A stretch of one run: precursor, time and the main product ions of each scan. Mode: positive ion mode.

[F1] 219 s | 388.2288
MZ        Int.
84.0807   0.08
89.0595   1.00
90.0626   0.07
101.0599  0.14
133.0863  0.49
134.0887  0.13
177.1126  0.28
189.1105  0.07
221.1337  0.10
239.1511  0.07
261.1292  0.19
273.1215  0.14
287.0768  0.06
287.1440  0.11
305.1551  0.56
317.1592  0.27
349.1843  0.44
350.1851  0.07
361.1856  0.29
362.1875  0.14
375.2000  0.08

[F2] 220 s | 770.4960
MZ        Int.
89.0595   0.41
90.0625   0.07
101.0597  0.07
131.0704  0.05
133.0851  1.00
145.0862  0.06
171.1035  0.04
175.0979  0.09
177.1123  0.63
178.1119  0.07
189.1158  0.07
215.1289  0.11
221.1406  0.16
233.1402  0.16
239.1483  0.04
265.1616  0.04
277.1631  0.10
321.1940  0.09
327.1993  0.04
460.2134  0.04
753.4499  0.26
754.4487  0.15

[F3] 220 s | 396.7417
MZ        Int.
89.0590   0.95
101.0599  0.22
115.9628  0.18
133.0852  0.96
217.1022  0.21
221.1383  0.20
234.0822  0.18
255.1199  0.52
273.1274  0.27
286.1328  0.18
289.0916  0.27
305.1572  0.60
306.1548  0.21
317.1558  0.65
321.1246  0.18
349.1875  0.48
361.1838  0.61
374.1882  1.00
374.6878  0.66
375.1823  0.38
393.2098  0.45
394.2257  0.19

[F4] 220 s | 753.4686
MZ        Int.
87.0456   0.04
89.0587   0.32
99.0433   0.06
101.0611  0.04
117.0913  0.05
133.0850  1.00
134.0903  0.09
145.0865  0.11
177.1111  0.37
189.1102  0.05
221.1388  0.04
233.1348  0.06
277.1643  0.10
287.0558  0.12
321.1890  0.04
365.2146  0.05
709.4242  0.04

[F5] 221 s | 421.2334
MZ        Int.
87.0461   0.05
89.0587   0.31
101.0595  0.08
133.0849  0.38
144.0765  0.06
173.0766  0.09
177.1109  0.07
221.1389  0.04
261.1298  0.08
305.1560  0.16
317.1589  0.06
321.1190  0.04
349.1855  0.29
361.1810  0.17
393.2097  0.25
396.2020  0.14
396.7027  0.12
405.2100  0.22
418.2144  0.82
418.7155  1.00
419.2177  0.46
419.7206  0.10

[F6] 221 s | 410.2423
MZ        Int.
87.0437   0.06
89.0590   0.80
101.0599  0.13
133.0854  1.00
144.0776  0.12
145.0844  0.07
177.1107  0.17
185.0757  0.07
217.1059  0.15
261.1319  0.21
305.1555  0.34
306.1623  0.09
317.1558  0.23
331.1729  0.07
349.1814  0.54
350.1885  0.12
361.1803  0.27
362.1862  0.07
393.2075  0.57
394.2126  0.10
405.2113  0.35
406.2130  0.07

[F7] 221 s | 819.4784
MZ        Int.
89.0586   0.68
133.0850  0.99
177.1103  1.00
798.4729  0.41

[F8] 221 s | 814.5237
MZ        Int.
89.0597   0.38
101.0590  0.04
131.0710  0.05
133.0854  1.00
134.0872  0.07
145.0866  0.05
171.1022  0.04
175.0974  0.05
177.1127  0.51
178.1127  0.03
189.1114  0.08
219.1226  0.07
221.1388  0.16
233.1384  0.06
265.1682  0.07
277.1671  0.05
283.1729  0.04
309.1915  0.05
321.1929  0.06
797.4783  0.23
798.4740  0.12
799.4838  0.06

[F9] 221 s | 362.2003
MZ        Int.
133.0853  0.46
226.0813  0.39
244.1687  0.49
322.1741  0.41
360.1807  0.53
360.2295  0.51
362.2029  1.00

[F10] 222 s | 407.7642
MZ        Int.
87.0428   0.10
89.0587   0.73
101.0604  0.15
133.0847  1.00
134.0898  0.07
144.0767  0.11
145.0863  0.16
177.1101  0.29
217.1023  0.15
221.1366  0.14
261.1303  0.23
273.1364  0.05
305.1584  0.34
306.1680  0.08
317.1565  0.11
349.1821  0.54
350.1881  0.08
361.1842  0.25
393.2092  0.53
394.2111  0.06
405.2107  0.38
406.2112  0.08

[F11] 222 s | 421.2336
MZ        Int.
89.0597   0.31
133.0852  0.19
145.0831  0.08
173.0786  0.05
177.1149  0.11
217.1038  0.06
261.1303  0.15
305.1599  0.16
317.1528  0.11
343.1681  0.06
349.1843  0.21
352.1732  0.07
361.1822  0.15
375.1978  0.06
393.2092  0.24
394.2112  0.05
396.2023  0.10
396.7021  0.15
405.2073  0.23
418.2154  0.74
418.7147  1.00
419.2195  0.24

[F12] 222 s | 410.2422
MZ        Int.
89.0591   0.88
101.0589  0.25
131.0689  0.12
133.0854  1.00
134.0877  0.09
144.0782  0.16
145.0863  0.27
166.0877  0.10
177.1101  0.25
217.1058  0.19
261.1327  0.31
287.1546  0.13
305.1552  0.49
317.1565  0.20
331.1731  0.10
349.1838  0.50
350.1876  0.16
361.1822  0.38
375.1952  0.09
393.2091  0.98
394.2100  0.13
405.2110  0.63

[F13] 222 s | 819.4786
MZ        Int.
133.0855  1.00
177.1101  0.42
798.4864  0.40

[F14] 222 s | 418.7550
MZ        Int.
87.0444   0.21
89.0598   0.88
131.0708  0.17
133.0854  1.00
144.0757  0.23
145.0841  0.41
166.0895  0.33
173.0750  0.19
177.1129  0.26
217.1044  0.18
261.1275  0.34
305.1573  0.52
317.1546  0.57
343.1723  0.17
349.1824  0.80
359.1349  0.18
361.1808  0.55
393.2107  0.64
396.2030  0.89
396.7061  0.24
405.2105  0.75
416.1425  0.31

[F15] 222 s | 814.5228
MZ        Int.
87.0441   0.13
89.0598   0.43
101.0603  0.12
131.0725  0.09
133.0851  1.00
134.0919  0.08
145.0844  0.08
171.1014  0.10
175.0970  0.07
177.1117  0.56
189.1125  0.09
221.1360  0.14
233.1377  0.08
239.1473  0.08
277.1700  0.09
365.2120  0.09
397.2382  0.07
473.0886  0.06
797.4712  0.44
797.5415  0.06
798.4667  0.14
799.4761  0.06

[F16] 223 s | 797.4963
MZ        Int.
87.0405   0.05
89.0585   0.20
133.0854  1.00
145.0850  0.06
175.0934  0.06
177.1111  0.48
181.0824  0.05
215.1247  0.15
219.1199  0.06
221.1384  0.11
222.1384  0.06
231.1267  0.06
233.1391  0.08
265.1609  0.06
277.1639  0.16
278.1605  0.05
361.0827  0.07
688.2404  0.06
756.4622  0.05

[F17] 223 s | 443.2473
MZ        Int.
89.0590   0.26
101.0581  0.04
133.0850  0.12
144.0759  0.03
177.1110  0.04
217.1004  0.03
261.1328  0.07
305.1560  0.12
317.1529  0.06
321.2068  0.04
349.1836  0.17
361.1823  0.06
393.2068  0.12
405.2111  0.12
418.2148  0.08
418.7145  0.06
419.2170  0.06
437.2361  0.13
440.2280  1.00
440.7282  0.78
441.2288  0.26
441.7338  0.05

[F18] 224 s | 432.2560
MZ        Int.
89.0597   0.86
101.0591  0.13
133.0855  1.00
134.0890  0.09
144.0746  0.17
145.0860  0.09
166.0905  0.06
177.1106  0.32
221.1392  0.10
239.1522  0.06
261.1309  0.20
273.1288  0.08
305.1539  0.25
317.1560  0.15
349.1833  0.56
350.1868  0.08
361.1844  0.25
362.1808  0.05
393.2104  0.62
394.2109  0.10
405.2088  0.36
406.2081  0.09

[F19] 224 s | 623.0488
MZ        Int.
289.9446  0.05
351.9602  0.07
393.9726  0.15
413.9733  0.09
415.9734  0.10
455.9847  0.13
475.9932  0.15
477.9887  0.28
478.9854  0.07
540.0066  1.00
541.0093  0.11
558.0178  0.24

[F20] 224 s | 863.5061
MZ        Int.
89.0590   0.46
133.0860  1.00
177.1116  0.94
178.1168  0.38
189.1100  0.31
559.2471  0.61
842.4969  0.31
859.5275  0.34

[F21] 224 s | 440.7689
MZ        Int.
89.0592   1.00
133.0849  1.00
144.0757  0.19
166.0889  0.09
173.0796  0.12
177.1114  0.27
189.1098  0.08
261.1292  0.32
305.1552  0.37
317.1540  0.11
349.1849  0.56
350.1813  0.13
361.1872  0.25
393.2095  0.50
394.2101  0.11
396.2047  0.11
405.2076  0.35
406.2086  0.09
418.2133  0.42
418.7114  0.22
437.2377  0.52
438.2457  0.12

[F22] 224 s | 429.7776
MZ        Int.
87.0430   0.06
89.0593   0.82
101.0611  0.14
124.0793  0.06
133.0846  1.00
145.0859  0.19
172.0902  0.06
177.1110  0.20
189.1133  0.06
217.1047  0.05
221.1378  0.05
261.1288  0.10
273.1332  0.10
305.1556  0.27
317.1577  0.11
331.1728  0.06
349.1848  0.40
361.1802  0.15
362.1876  0.05
393.2086  0.41
405.2078  0.28
406.2162  0.07

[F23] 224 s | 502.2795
MZ        Int.
89.0596   0.66
139.0404  0.22
201.0807  0.19
229.1524  0.28
295.1329  0.18
443.2417  0.75
443.7440  0.32
444.2336  0.21
462.2095  0.26
499.2546  0.98
499.7609  1.00
500.2664  0.49
500.7664  0.29

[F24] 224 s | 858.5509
MZ        Int.
73.0294   0.08
89.0586   0.23
133.0853  1.00
134.0879  0.17
175.0949  0.13
177.1121  0.94
178.1146  0.05
189.1134  0.07
219.1273  0.06
221.1367  0.26
233.1352  0.09
237.1120  0.06
239.1504  0.07
265.1639  0.12
277.1661  0.10
309.1859  0.07
321.1912  0.16
409.2418  0.09
559.2540  0.06
841.4990  0.32
842.5031  0.20
843.5107  0.12

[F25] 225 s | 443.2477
MZ        Int.
89.0590   0.32
101.0590  0.05
133.0863  0.22
144.0762  0.06
145.0852  0.04
177.1101  0.05
217.1015  0.04
305.1574  0.11
349.1829  0.24
350.1837  0.04
361.1811  0.09
393.2098  0.24
405.2098  0.15
406.2148  0.04
418.2156  0.07
418.7141  0.05
437.2386  0.17
440.2279  1.00
440.7282  0.69
441.2306  0.31
441.7321  0.07

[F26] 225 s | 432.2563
MZ        Int.
87.0458   0.06
89.0591   1.00
101.0588  0.16
133.0853  0.82
134.0896  0.08
144.0761  0.06
145.0836  0.13
166.0884  0.06
173.0759  0.09
177.1110  0.25
189.1108  0.07
217.1058  0.07
221.1368  0.10
261.1302  0.11
305.1566  0.41
349.1834  0.49
350.1867  0.09
361.1807  0.19
393.2094  0.45
394.2126  0.10
405.2086  0.28
406.2126  0.10

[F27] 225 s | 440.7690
MZ        Int.
89.0595   0.97
101.0601  0.18
133.0858  1.00
144.0752  0.21
145.0878  0.14
166.0900  0.25
177.1132  0.24
217.1042  0.15
261.1290  0.29
286.1303  0.12
305.1554  0.50
317.1561  0.18
349.1845  0.43
361.1844  0.33
362.1890  0.21
393.2083  0.75
405.2094  0.42
406.2198  0.11
418.2159  0.16
418.7249  0.12
419.2184  0.18
437.2367  0.52

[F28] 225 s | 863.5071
MZ        Int.
89.0595   0.96
133.0848  0.92
155.0672  0.78
178.1227  1.00
644.0120  0.62

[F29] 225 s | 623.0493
MZ        Int.
331.9535  0.07
351.9607  0.07
353.9542  0.05
393.9712  0.14
413.9795  0.10
415.9701  0.10
455.9867  0.15
457.9840  0.05
475.9919  0.16
477.9898  0.39
540.0058  1.00
541.0035  0.08
558.0165  0.35
559.0168  0.05

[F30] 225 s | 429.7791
MZ        Int.
87.0428   0.07
89.0593   1.00
101.0579  0.12
102.0672  0.07
133.0863  0.83
134.0882  0.08
139.0859  0.07
144.0756  0.09
145.0847  0.09
173.0787  0.12
177.1111  0.48
217.1051  0.21
261.1344  0.07
273.1325  0.07
305.1582  0.30
317.1574  0.14
349.1834  0.48
361.1801  0.22
393.2101  0.61
394.2086  0.16
405.2074  0.30
428.2014  0.07

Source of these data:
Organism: Homo sapiens
Acquired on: maXis
Study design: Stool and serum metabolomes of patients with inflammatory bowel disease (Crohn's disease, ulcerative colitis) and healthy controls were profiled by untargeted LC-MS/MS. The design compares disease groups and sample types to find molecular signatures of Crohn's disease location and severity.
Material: feces
Clinical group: Crohn's disease
Data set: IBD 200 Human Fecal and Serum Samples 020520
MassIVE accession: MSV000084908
